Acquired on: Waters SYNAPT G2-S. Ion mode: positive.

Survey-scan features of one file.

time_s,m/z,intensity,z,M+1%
795,122.0963,2.4e3,-,-
795,128.1435,1.9e3,-,-
795,136.1124,1.1e3,-,-
795,582.8573,1.0e3,-,-
795,243.1197,9.9e2,-,-
795,177.1127,9.1e2,-,-
795,292.0712,8.6e2,-,-
795,195.1222,7.1e2,-,-
795,155.1541,6.3e2,-,-
795,333.1502,5.9e2,-,-
795,264.8439,5.5e2,-,-
795,255.1206,5.4e2,-,-
795,251.0467,5.0e2,-,-
795,313.1607,4.2e2,-,-
795,681.2707,3.3e2,-,-
795,398.2382,3.2e2,-,-
800,834.7443,2.7e3,-,-
800,614.8080,2.4e3,-,-
800,494.8071,2.1e3,-,-
800,698.7694,2.0e3,-,-
800,342.8598,1.8e3,-,-
800,630.7805,1.7e3,-,-
800,206.8855,1.6e3,-,-
800,480.8318,1.4e3,-,-
800,276.8716,1.4e3,-,-
800,163.0979,1.3e3,-,-
800,426.8214,1.1e3,-,-
800,412.8450,9.0e2,-,-
800,616.8060,8.1e2,-,-
800,139.0862,7.8e2,-,-
800,248.8700,7.5e2,-,-
800,250.1784,6.4e2,-,-
800,249.0502,6.3e2,-,-
800,175.0985,6.3e2,-,-
809,133.0631,1.5e3,-,-
812,108.9617,2.2e3,-,-
812,160.9640,1.2e3,-,-
812,792.7547,9.2e2,-,-
817,241.8828,2.3e3,-,-
824,116.9745,2.3e3,-,-
824,111.9683,1.3e3,-,-
824,263.8874,8.1e2,-,-
829,249.8726,8.0e2,-,-
829,152.0568,5.8e2,-,-
829,207.9855,3.2e2,-,-
832,279.0907,7.9e2,-,-
832,258.8852,7.7e2,-,-
832,193.9299,6.7e2,-,-
832,124.9770,3.0e2,-,-
832,216.9332,2.7e2,-,-
837,126.9714,3.1e3,1,5
837,102.0131,9.4e2,-,-
837,217.8591,7.5e2,-,-
837,135.9918,7.2e2,-,-
837,145.9294,7.2e2,-,-
837,219.9317,5.5e2,-,-
837,392.8147,5.5e2,-,-
837,177.9009,5.4e2,-,-
837,270.8900,4.9e2,-,-
837,238.9364,4.8e2,-,-
837,188.9384,4.6e2,-,-
837,299.9225,2.8e2,-,-
841,158.9613,2.7e3,-,-
841,172.9771,1.3e3,-,-
841,322.8885,8.8e2,-,-
841,234.8619,7.5e2,-,-
841,411.7550,6.9e2,-,-
841,219.9000,6.1e2,-,-
841,279.8635,5.1e2,-,-
841,290.8554,4.5e2,-,-
841,201.8643,4.2e2,-,-
841,361.8202,3.5e2,-,-
841,114.9347,3.0e2,-,-
841,297.1450,2.8e2,-,-
841,258.8959,2.7e2,-,-
841,343.8108,2.6e2,-,-
841,367.8901,2.4e2,-,-
845,303.8821,9.8e2,-,-
845,260.8878,5.9e2,-,-
845,247.8954,5.8e2,-,-
845,294.8952,4.4e2,-,-
845,192.9286,4.4e2,-,-
845,260.8612,3.7e2,-,-
845,215.8643,3.3e2,-,-
845,263.8706,3.0e2,-,-
845,131.9715,3.0e2,-,-
845,336.8593,2.0e2,-,-
849,218.8666,1.1e3,-,-
849,172.8620,6.9e2,-,-
849,165.9218,3.2e2,-,-
849,149.9270,3.0e2,-,-
849,160.9564,2.9e2,-,-
849,206.9495,1.9e2,-,-
849,199.1833,1.7e2,-,-
849,172.9893,1.6e2,-,-
852,131.9620,6.5e2,-,-
852,367.8284,5.3e2,-,-
852,128.9709,3.1e2,-,-
852,174.8774,3.1e2,-,-
852,386.8361,2.9e2,-,-
852,467.8104,2.3e2,-,-
852,408.7823,2.2e2,-,-
852,234.9437,2.0e2,-,-
852,445.8042,1.9e2,-,-
852,192.9112,1.9e2,-,-
857,269.9125,8.3e2,-,-
857,210.9289,4.7e2,-,-
857,251.9012,3.2e2,-,-
857,412.7641,2.7e2,-,-
857,248.9056,2.1e2,-,-
857,153.9196,1.7e2,-,-
860,309.9336,5.4e2,-,-
860,232.8666,2.6e2,-,-
860,178.9066,2.3e2,-,-
860,274.8882,2.2e2,-,-
860,183.9214,2.1e2,-,-
860,355.8025,1.9e2,-,-
865,269.8738,1.8e2,-,-
865,110.0079,1.1e2,-,-
873,150.9144,8.6e2,-,-
873,233.9031,2.8e2,-,-
